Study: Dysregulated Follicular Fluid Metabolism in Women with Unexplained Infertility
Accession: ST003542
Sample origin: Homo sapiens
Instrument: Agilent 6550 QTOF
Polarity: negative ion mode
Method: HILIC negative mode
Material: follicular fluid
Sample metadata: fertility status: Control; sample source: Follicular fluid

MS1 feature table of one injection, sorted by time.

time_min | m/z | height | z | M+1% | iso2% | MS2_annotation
1.31 | 470.9214 | 1.4e3 | - | - | - |
1.31 | 124.8904 | 1.3e3 | - | - | - |
1.31 | 166.9231 | 1.2e3 | - | - | - |
1.31 | 215.8677 | 1.1e3 | - | - | - |
1.35 | 205.8381 | 4.3e3 | - | - | - |
1.35 | 125.8720 | 2.4e3 | - | - | - |
1.35 | 159.8587 | 2.0e3 | - | - | - |
1.35 | 185.8748 | 1.6e3 | - | - | - |
1.35 | 156.9236 | 1.5e3 | - | - | - |
1.35 | 187.8716 | 1.3e3 | - | - | - |
1.35 | 468.9244 | 1.1e3 | - | - | - |
1.35 | 148.9481 | 1.1e3 | - | - | - |
1.35 | 138.9177 | 1.0e3 | - | - | - |
1.38 | 122.8930 | 3.5e3 | - | - | - |
1.38 | 157.8615 | 3.1e3 | - | - | - |
1.38 | 161.8468 | 2.3e3 | - | - | - |
1.38 | 163.8430 | 2.1e3 | - | - | - |
1.38 | 160.0602 | 1.4e3 | - | - | - |
1.43 | 186.8714 | 1.7e3 | - | - | - |
1.43 | 171.8306 | 1.5e3 | - | - | - |
1.43 | 301.8243 | 1.4e3 | - | - | - |
1.43 | 351.0568 | 1.0e3 | - | - | - |
1.48 | 427.0996 | 9.8e3 | 1 | 21 | 8 |
1.48 | 223.8390 | 4.4e3 | - | - | - |
1.48 | 263.8510 | 3.8e3 | - | - | - |
1.48 | 246.9601 | 3.6e3 | - | - | - |
1.48 | 400.9925 | 2.9e3 | - | - | - |
1.48 | 416.9859 | 2.6e3 | - | - | - |
1.48 | 217.8493 | 2.3e3 | - | - | - |
1.48 | 235.0060 | 2.3e3 | - | - | - |
1.48 | 183.0134 | 1.9e3 | - | - | - |
1.48 | 179.8403 | 1.9e3 | - | - | - |
1.48 | 127.8691 | 1.7e3 | - | - | - |
1.48 | 392.9937 | 1.6e3 | - | - | - |
1.48 | 256.9885 | 1.4e3 | - | - | - |
1.48 | 261.8127 | 1.3e3 | - | - | - |
1.48 | 617.1095 | 1.2e3 | - | - | - |
1.48 | 344.9379 | 1.1e3 | - | - | - |
1.48 | 299.9482 | 1.1e3 | - | - | - |
1.50 | 167.0205 | 1.2e6 | 1 | 5 | 1 |
1.50 | 357.0308 | 1.2e5 | 1 | 11 | 1 |
1.50 | 335.0486 | 9.9e4 | 1 | 12 | 2 | C10H7N8O6-
1.50 | 219.8442 | 3.3e4 | 1 | 9 | 68 |
1.50 | 257.8179 | 2.3e4 | 1 | 8 | 33 |
1.50 | 255.8209 | 2.3e4 | - | - | - |
1.50 | 414.9875 | 7.6e3 | - | - | - |
1.50 | 547.0389 | 7.0e3 | 1 | 22 | - |
1.50 | 184.8753 | 4.0e3 | - | - | - |
1.50 | 286.9779 | 3.9e3 | - | - | - |
1.50 | 408.9714 | 3.5e3 | 1 | 15 | - |
1.50 | 379.0107 | 2.9e3 | 1 | 24 | - |
1.50 | 314.0158 | 2.8e3 | - | - | - |
1.50 | 737.0515 | 2.7e3 | 1 | 30 | - |
1.50 | 169.8326 | 2.2e3 | - | - | - |
1.50 | 541.0214 | 2.2e3 | - | - | - |
1.50 | 371.9053 | 2.1e3 | - | - | - |
1.50 | 418.9989 | 2.1e3 | - | - | - |
1.50 | 604.9991 | 2.0e3 | - | - | - |
1.50 | 373.0048 | 2.0e3 | - | - | - |
1.50 | 177.8433 | 1.9e3 | - | - | - |
1.50 | 373.9007 | 1.7e3 | - | - | - |
1.50 | 472.9458 | 1.4e3 | - | - | - |
1.50 | 476.9773 | 1.4e3 | - | - | - |
1.50 | 304.9192 | 1.4e3 | - | - | - |
1.50 | 302.8841 | 1.4e3 | - | - | - |
1.50 | 337.9239 | 1.3e3 | - | - | - |
1.50 | 291.8838 | 1.3e3 | - | - | - |
1.50 | 288.9451 | 1.3e3 | - | - | - |
1.50 | 525.0512 | 1.3e3 | - | - | - |
1.50 | 253.8257 | 1.2e3 | - | - | - |
1.50 | 292.0349 | 1.1e3 | - | - | - |
1.50 | 260.9431 | 1.1e3 | - | - | - |
1.51 | 224.9782 | 1.7e4 | 1 | 8 | 34 |
1.51 | 286.9495 | 4.0e3 | - | - | - |
1.51 | 265.8486 | 2.6e3 | - | - | - |
1.51 | 296.9790 | 2.5e3 | - | - | - |
1.51 | 278.9167 | 2.2e3 | - | - | - |
1.51 | 292.8918 | 2.1e3 | - | - | - |
1.51 | 406.1140 | 2.0e3 | - | - | - |
1.51 | 455.0049 | 1.3e3 | - | - | - |
1.51 | 300.8875 | 1.3e3 | - | - | - |
1.51 | 294.8869 | 1.2e3 | - | - | - |
1.51 | 284.9319 | 1.2e3 | - | - | - |
1.51 | 474.9459 | 1.0e3 | - | - | - |
1.53 | 276.9194 | 3.3e3 | - | - | - |
1.53 | 256.8209 | 1.8e3 | - | - | - |
1.53 | 167.8355 | 1.8e3 | - | - | - |
1.53 | 262.9395 | 1.1e3 | - | - | - |
1.62 | 142.0650 | 2.8e3 | - | - | - |
1.66 | 166.0162 | 9.0e3 | - | - | - |
1.70 | 286.0588 | 1.4e4 | - | - | - |
1.70 | 315.0790 | 9.0e3 | - | - | - |
1.70 | 337.0569 | 5.5e3 | - | - | - |
1.70 | 359.0429 | 4.7e3 | - | - | - |
1.70 | 221.9648 | 2.6e3 | - | - | - |
1.70 | 229.9974 | 2.2e3 | - | - | - |
1.70 | 346.0109 | 2.2e3 | - | - | - |
1.76 | 146.0451 | 1.6e5 | 1 | 5 | 1 |
1.76 | 102.0549 | 2.4e4 | - | - | - |
1.76 | 128.0339 | 2.2e4 | - | - | - |
1.76 | 204.0019 | 1.5e4 | - | - | - |
1.76 | 225.9850 | 1.1e4 | - | - | - |
1.76 | 219.9683 | 7.7e3 | - | - | - |
1.76 | 205.9976 | 5.3e3 | - | - | - |
1.76 | 227.9816 | 4.1e3 | - | - | - |
1.76 | 482.0997 | 3.4e3 | 1 | 25 | - |
1.76 | 266.0012 | 3.2e3 | - | - | - |
1.76 | 283.9433 | 1.6e3 | - | - | - |
1.76 | 428.1068 | 1.4e3 | - | - | - |
1.76 | 504.0828 | 1.3e3 | - | - | - |
1.76 | 285.9411 | 1.2e3 | - | - | - |
1.76 | 277.9264 | 1.1e3 | - | - | - |
1.80 | 318.0554 | 1.5e3 | 1 | 22 | - |
1.82 | 229.9019 | 1.1e3 | - | - | - |
1.83 | 218.1021 | 8.2e3 | 1 | 10 | - |
1.83 | 276.0594 | 2.0e3 | - | - | - |
1.83 | 141.8897 | 1.2e3 | - | - | - |
1.88 | 166.9213 | 1.3e3 | - | - | - |
1.97 | 133.0126 | 1.7e3 | - | - | - |
2.01 | 227.9033 | 6.1e3 | 1 | 7 | 63 |
2.01 | 414.1262 | 2.7e3 | 1 | 21 | - |
2.01 | 498.1000 | 1.9e3 | - | - | - |
2.01 | 103.0390 | 1.9e3 | - | - | - |
2.01 | 141.8681 | 1.5e3 | - | - | - |
2.03 | 378.1510 | 1.2e5 | 1 | 14 | 2 |
2.03 | 436.1086 | 1.6e4 | 1 | 15 | 33 |
2.03 | 258.1079 | 3.2e3 | - | - | - |
2.03 | 446.1375 | 1.7e3 | 1 | 20 | - |
2.03 | 476.1259 | 1.3e3 | - | - | - |
2.05 | 494.0655 | 2.6e3 | 1 | 23 | 65 |
2.05 | 284.0667 | 1.1e3 | - | - | - |
2.08 | 594.1526 | 3.2e3 | 1 | 21 | - |
2.10 | 133.0090 | 1.9e3 | - | - | - |
2.11 | 174.0391 | 2.4e3 | - | - | - |
2.17 | 593.1493 | 1.0e4 | - | - | - |
2.17 | 651.1072 | 1.5e3 | 1 | 44 | - |
2.17 | 259.8136 | 1.4e3 | - | - | - |
2.17 | 179.8401 | 1.3e3 | - | - | - |
2.21 | 154.8985 | 4.0e3 | - | - | - |
2.21 | 308.0970 | 3.7e3 | 1 | 16 | - |
2.21 | 166.9232 | 1.3e3 | - | - | - |
2.21 | 118.0291 | 1.2e3 | - | - | - |
2.23 | 245.0915 | 2.7e3 | - | - | - |
2.23 | 223.8347 | 1.3e3 | - | - | - |
2.23 | 366.0562 | 1.1e3 | - | - | - |
2.25 | 156.8948 | 2.7e3 | - | - | - |
2.25 | 384.1287 | 1.2e3 | - | - | - |
2.28 | 128.8902 | 1.5e3 | - | - | - |
2.39 | 203.7981 | 1.7e3 | - | - | - |
2.39 | 181.8967 | 1.1e3 | - | - | - |
2.46 | 223.8371 | 1.4e3 | - | - | - |
2.47 | 116.9275 | 1.2e3 | - | - | - |
2.62 | 148.8622 | 2.3e3 | - | - | - |
2.62 | 178.9746 | 1.1e3 | - | - | - |
2.63 | 481.0193 | 1.0e3 | - | - | - |
2.65 | 141.0663 | 1.4e3 | - | - | - |
2.65 | 141.8682 | 1.1e3 | - | - | - |
2.67 | 185.0551 | 3.7e3 | 1 | 14 | - |
2.70 | 133.0129 | 1.7e3 | - | - | - |
2.70 | 229.8730 | 1.1e3 | - | - | - |
2.78 | 554.1218 | 2.0e3 | - | - | - |
2.80 | 201.8008 | 1.8e4 | - | - | - |
2.80 | 146.8654 | 5.5e3 | - | - | - |
2.80 | 132.9961 | 1.4e3 | - | - | - |
2.80 | 610.0582 | 1.2e3 | - | - | - |
2.87 | 130.8879 | 1.5e3 | - | - | - |
2.88 | 144.8684 | 6.0e3 | - | - | - |
2.88 | 411.6519 | 1.5e3 | - | - | - |
2.95 | 413.6485 | 1.8e3 | - | - | - |
2.95 | 295.0496 | 1.2e3 | - | - | - |
3.00 | 199.8040 | 8.8e4 | - | - | - |
3.04 | 207.9297 | 1.1e3 | - | - | - |
3.05 | 223.8360 | 1.3e3 | - | - | - |
3.07 | 128.8897 | 1.2e3 | - | - | - |
3.07 | 179.0552 | 1.1e3 | - | - | - |
3.16 | 132.0291 | 5.5e4 | - | - | - |
3.16 | 189.9857 | 6.1e3 | - | - | - |
3.16 | 205.9522 | 4.9e3 | - | - | - |
3.16 | 287.0476 | 4.1e3 | - | - | - |
3.16 | 211.9690 | 3.1e3 | - | - | - |
3.16 | 136.8619 | 2.4e3 | - | - | - |
3.16 | 251.9856 | 1.6e3 | - | - | - |
3.16 | 177.8439 | 1.1e3 | - | - | - |
3.17 | 132.8667 | 5.7e3 | - | - | - |
3.17 | 115.0025 | 3.1e3 | - | - | - |
3.17 | 133.0275 | 2.7e3 | - | - | - |
3.17 | 154.0104 | 1.8e3 | - | - | - |
3.17 | 324.9956 | 1.3e3 | - | - | - |
3.17 | 213.9675 | 1.2e3 | - | - | - |
3.17 | 221.9254 | 1.1e3 | - | - | - |
3.19 | 207.9439 | 1.4e3 | - | - | - |
3.19 | 207.0397 | 1.4e3 | - | - | - |
3.19 | 114.0180 | 1.3e3 | - | - | - |
3.21 | 167.0198 | 1.1e3 | - | - | - |
3.34 | 447.0606 | 4.6e3 | - | - | - |
3.34 | 458.0899 | 1.2e3 | - | - | - |
3.35 | 425.0787 | 1.7e4 | 1 | 17 | 12 |
3.39 | 165.0380 | 1.0e3 | - | - | - |
3.52 | 413.6491 | 1.0e3 | - | - | - |
3.54 | 411.6517 | 1.2e3 | - | - | - |
3.65 | 174.9546 | 5.7e3 | 1 | 6 | - |
3.65 | 345.1402 | 2.4e3 | 1 | 21 | - |
3.65 | 200.8040 | 2.2e3 | - | - | - |
3.67 | 195.8103 | 1.6e5 | - | - | - |
3.74 | 193.8142 | 9.0e3 | - | - | - |
3.76 | 207.0393 | 1.4e3 | - | - | - |
3.86 | 196.8099 | 3.6e3 | - | - | - |
3.86 | 118.0294 | 1.2e3 | - | - | - |
3.91 | 198.8070 | 4.2e3 | - | - | - |
3.96 | 422.1606 | 1.5e3 | 1 | 28 | - |
3.96 | 178.9770 | 1.5e3 | - | - | - |
3.96 | 284.0669 | 1.3e3 | - | - | - |
3.96 | 179.8409 | 1.1e3 | - | - | - |
3.98 | 175.0416 | 2.8e3 | - | - | - |
4.01 | 158.9778 | 1.1e3 | - | - | - |
4.03 | 197.8073 | 1.9e5 | - | - | - |
4.11 | 178.9736 | 1.0e3 | - | - | - |
4.13 | 122.8930 | 4.5e3 | - | - | - |
4.13 | 157.8617 | 4.4e3 | - | - | - |
4.13 | 159.8587 | 2.9e3 | - | - | - |
4.13 | 124.8898 | 1.6e3 | - | - | - |
4.13 | 207.0355 | 1.1e3 | - | - | - |
4.13 | 130.9655 | 1.0e3 | - | - | - |
4.18 | 145.0613 | 1.3e3 | - | - | - |
4.20 | 296.0847 | 1.9e3 | - | - | - |
4.20 | 198.9235 | 1.4e3 | - | - | - |
4.20 | 431.0968 | 1.4e3 | 1 | 34 | - |
4.20 | 200.9203 | 1.0e3 | - | - | - |
4.22 | 256.0933 | 1.4e3 | - | - | - |
4.22 | 186.9142 | 1.1e3 | - | - | - |
4.23 | 218.9811 | 2.7e3 | - | - | - |
4.23 | 148.9790 | 2.2e3 | - | - | - |
4.25 | 274.1028 | 8.0e3 | 1 | 13 | - |
4.25 | 221.0070 | 1.7e3 | - | - | - |
4.25 | 178.9193 | 1.5e3 | - | - | - |
4.25 | 114.0238 | 1.2e3 | - | - | - |
4.29 | 187.0410 | 1.0e5 | 1 | 6 | 1 |
4.29 | 201.0363 | 1.6e4 | 1 | 10 | - |
4.29 | 252.9777 | 4.3e3 | - | - | - |
4.29 | 263.0067 | 3.6e3 | 1 | 16 | - |
4.29 | 231.9660 | 2.9e3 | - | - | - |
4.29 | 157.0078 | 2.2e3 | - | - | - |
4.29 | 128.0343 | 1.7e3 | - | - | - |
4.29 | 232.9745 | 1.6e3 | - | - | - |
4.30 | 186.0442 | 2.4e4 | - | - | - |
4.30 | 307.0328 | 6.4e3 | 1 | 14 | - |
4.30 | 115.0195 | 3.2e3 | - | - | - |
4.30 | 221.0112 | 1.8e3 | - | - | - |
4.30 | 188.9110 | 1.3e3 | - | - | - |
4.30 | 291.0526 | 1.1e3 | 1 | 31 | - |
4.32 | 203.0120 | 2.4e3 | - | - | - |
4.32 | 254.9766 | 1.5e3 | - | - | - |
4.32 | 240.9693 | 1.2e3 | - | - | - |
4.34 | 205.0164 | 1.3e3 | - | - | - |
4.37 | 146.9810 | 4.7e3 | - | - | - |
4.42 | 362.0438 | 1.0e3 | - | - | - |
4.45 | 208.9528 | 1.7e3 | - | - | - |
4.57 | 207.0401 | 1.8e3 | - | - | - |
4.59 | 213.8876 | 2.1e3 | - | - | - |
4.59 | 215.8846 | 1.6e3 | - | - | - |
4.61 | 127.8690 | 1.3e3 | - | - | - |
4.61 | 447.0910 | 1.1e3 | - | - | - |
4.76 | 447.0926 | 1.5e3 | - | - | - |
4.77 | 284.0667 | 1.5e3 | - | - | - |
4.81 | 178.9762 | 1.1e3 | - | - | - |
4.84 | 174.9547 | 5.2e3 | - | - | - |
4.84 | 103.0390 | 4.3e3 | - | - | - |
4.91 | 195.0499 | 2.2e4 | - | - | - |
4.91 | 463.0873 | 2.5e3 | - | - | - |
4.93 | 164.9260 | 1.7e3 | - | - | - |
4.93 | 165.0393 | 1.2e3 | - | - | - |
4.93 | 161.8423 | 1.0e3 | - | - | - |
5.01 | 318.0538 | 2.2e3 | - | - | - |
5.03 | 423.0600 | 1.8e3 | - | - | - |
5.08 | 209.0659 | 2.6e3 | - | - | - |
5.11 | 178.9780 | 1.0e3 | - | - | - |
5.16 | 205.8385 | 1.4e3 | - | - | - |
5.20 | 149.0444 | 1.2e3 | - | - | - |
5.20 | 103.9168 | 1.0e3 | - | - | - |
5.23 | 191.0551 | 1.7e4 | 1 | 9 | 3 |
5.23 | 192.0580 | 1.2e3 | - | - | - |
5.30 | 362.0442 | 1.2e3 | - | - | - |
5.41 | 207.8359 | 1.3e3 | - | - | - |
5.46 | 117.0546 | 3.4e3 | - | - | - |
5.48 | 158.9776 | 1.0e3 | - | - | - |
5.53 | 165.0374 | 1.3e3 | - | - | - |
5.54 | 165.0395 | 1.6e3 | - | - | - |
5.61 | 105.0184 | 1.4e3 | - | - | - |
5.63 | 135.0285 | 6.5e3 | 1 | 10 | - |
5.69 | 161.8434 | 1.1e3 | - | - | - |
5.88 | 158.9779 | 1.0e3 | - | - | - |
5.91 | 318.0548 | 2.0e3 | - | - | - |
6.18 | 166.8321 | 1.6e3 | - | - | - |
6.27 | 223.8385 | 1.5e3 | - | - | - |
6.27 | 163.8406 | 1.1e3 | - | - | - |
6.45 | 643.2409 | 3.6e3 | 1 | 36 | 39 |
6.47 | 608.2677 | 3.1e3 | - | - | - |
6.47 | 259.8147 | 2.7e3 | - | - | - |
6.47 | 184.8755 | 1.3e3 | - | - | - |
6.54 | 653.2697 | 7.5e3 | 1 | 39 | - |
6.55 | 221.8412 | 6.7e3 | - | - | - |
6.55 | 309.1694 | 1.7e3 | - | - | - |
6.57 | 161.8420 | 1.2e3 | - | - | - |
6.60 | 368.0584 | 1.1e3 | - | - | - |
6.62 | 607.2645 | 8.3e3 | - | - | - |
6.65 | 219.8442 | 1.0e4 | - | - | - |
6.65 | 193.0859 | 2.0e3 | - | - | - |
6.67 | 257.8178 | 7.2e3 | 1 | 10 | - |
6.73 | 255.8208 | 7.4e3 | - | - | - |
6.74 | 176.8254 | 1.1e3 | - | - | - |
6.88 | 176.8230 | 1.2e3 | - | - | - |
6.88 | 163.8390 | 1.1e3 | - | - | - |
6.93 | 220.8446 | 1.0e3 | - | - | - |
6.98 | 166.8305 | 1.0e3 | - | - | - |
7.07 | 158.8454 | 2.7e3 | - | - | - |
7.19 | 162.8380 | 3.4e4 | - | - | - |
7.31 | 160.8409 | 3.6e4 | - | - | - |
7.34 | 164.8349 | 1.1e4 | 1 | 4 | - |
7.34 | 175.0413 | 2.6e3 | - | - | - |
7.46 | 293.1749 | 1.2e3 | - | - | - |
7.46 | 220.8448 | 1.1e3 | - | - | - |
7.55 | 165.0391 | 3.8e3 | 1 | 9 | - |
7.58 | 343.9944 | 1.0e3 | - | - | - |
7.78 | 194.0822 | 1.1e3 | - | - | - |
8.01 | 221.1170 | 1.6e3 | 1 | 22 | - |
8.28 | 172.0350 | 3.9e3 | - | - | - |
8.31 | 179.8393 | 1.2e3 | - | - | - |
8.35 | 345.0781 | 1.8e4 | 1 | 14 | 12 |
8.42 | 367.0606 | 1.9e3 | - | - | - |
8.46 | 275.8227 | 4.7e3 | - | - | - |
8.46 | 277.8204 | 1.6e3 | - | - | - |
8.49 | 364.9386 | 1.2e3 | - | - | - |
8.51 | 273.8257 | 4.9e3 | - | - | - |
8.66 | 498.9134 | 2.2e3 | - | - | - |
8.68 | 520.9086 | 2.0e3 | - | - | - |
8.69 | 362.9391 | 5.1e3 | 1 | 20 | - |
8.71 | 378.9168 | 7.7e3 | - | - | - |
8.71 | 129.0542 | 7.6e3 | - | - | - |
8.71 | 650.8665 | 1.8e3 | - | - | - |
8.78 | 248.9593 | 2.6e4 | 1 | 5 | - |
8.85 | 154.9725 | 9.6e3 | 1 | 4 | - |
8.85 | 384.9337 | 6.9e3 | 1 | 10 | - |
8.85 | 514.8913 | 3.8e3 | 1 | 14 | - |
8.86 | 226.9775 | 1.1e3 | - | - | - |
8.88 | 204.9696 | 5.0e3 | - | - | - |
8.91 | 112.9845 | 3.5e4 | - | - | - |
9.02 | 128.0342 | 1.3e4 | - | - | - |
9.07 | 181.8366 | 1.1e3 | - | - | - |
9.18 | 180.9831 | 1.0e3 | - | - | - |
9.31 | 180.9887 | 1.2e3 | - | - | - |
9.99 | 172.8295 | 2.1e4 | - | - | - |
9.99 | 204.9877 | 1.4e3 | - | - | - |
10.01 | 170.8320 | 2.5e4 | - | - | - |
10.04 | 168.8349 | 1.6e4 | - | - | - |
10.21 | 142.0498 | 1.1e3 | - | - | - |
10.30 | 204.9890 | 1.3e3 | - | - | - |
10.43 | 263.1021 | 2.5e3 | - | - | - |
10.51 | 172.9908 | 1.1e3 | - | - | - |
10.61 | 174.8273 | 1.0e4 | 1 | 7 | 30 |
10.83 | 236.9957 | 1.0e3 | - | - | - |
10.88 | 147.0088 | 1.0e3 | - | - | - |
10.90 | 226.9925 | 1.1e3 | - | - | - |
10.90 | 244.9882 | 1.0e3 | - | - | - |
10.97 | 228.9906 | 1.0e3 | - | - | - |
10.98 | 186.9978 | 1.1e3 | - | - | - |
10.98 | 190.9978 | 1.1e3 | - | - | - |
11.03 | 173.8299 | 1.7e3 | - | - | - |
11.05 | 194.9884 | 1.1e3 | - | - | - |
11.08 | 180.9884 | 3.7e3 | - | - | - |
11.10 | 236.9878 | 1.4e3 | - | - | - |
11.15 | 259.0005 | 1.4e3 | - | - | - |
11.15 | 181.0499 | 1.4e3 | - | - | - |
11.19 | 154.9914 | 1.3e3 | - | - | - |
11.25 | 230.9861 | 2.7e3 | - | - | - |
11.25 | 276.9916 | 1.3e3 | - | - | - |
11.25 | 162.0187 | 1.2e3 | - | - | - |
11.25 | 266.9878 | 1.0e3 | - | - | - |
11.27 | 132.8665 | 7.3e3 | - | - | - |
11.30 | 172.9912 | 1.0e3 | - | - | - |
11.36 | 216.9887 | 1.6e3 | - | - | - |
11.36 | 244.9847 | 1.4e3 | - | - | - |
11.36 | 258.9964 | 1.2e3 | - | - | - |
11.36 | 177.0200 | 1.1e3 | - | - | - |
11.39 | 129.0181 | 1.4e3 | - | - | - |
11.42 | 254.9887 | 1.4e3 | - | - | - |
11.44 | 373.0087 | 1.0e3 | - | - | - |
11.46 | 268.9902 | 1.2e3 | - | - | - |
11.47 | 134.8647 | 7.8e3 | - | - | - |
11.49 | 236.9926 | 1.5e3 | - | - | - |
11.54 | 136.8619 | 3.1e3 | - | - | - |
11.58 | 326.9882 | 1.2e3 | - | - | - |
11.58 | 373.0781 | 1.0e3 | - | - | - |
11.60 | 196.9856 | 1.1e3 | - | - | - |
11.60 | 373.0827 | 1.1e3 | - | - | - |
11.61 | 220.9841 | 1.5e3 | - | - | - |
11.61 | 190.9952 | 1.3e3 | - | - | - |
11.63 | 147.0265 | 3.7e3 | - | - | - |
11.63 | 643.2413 | 1.6e3 | - | - | - |
11.65 | 254.9849 | 1.6e3 | - | - | - |
11.66 | 194.9886 | 1.5e3 | - | - | - |
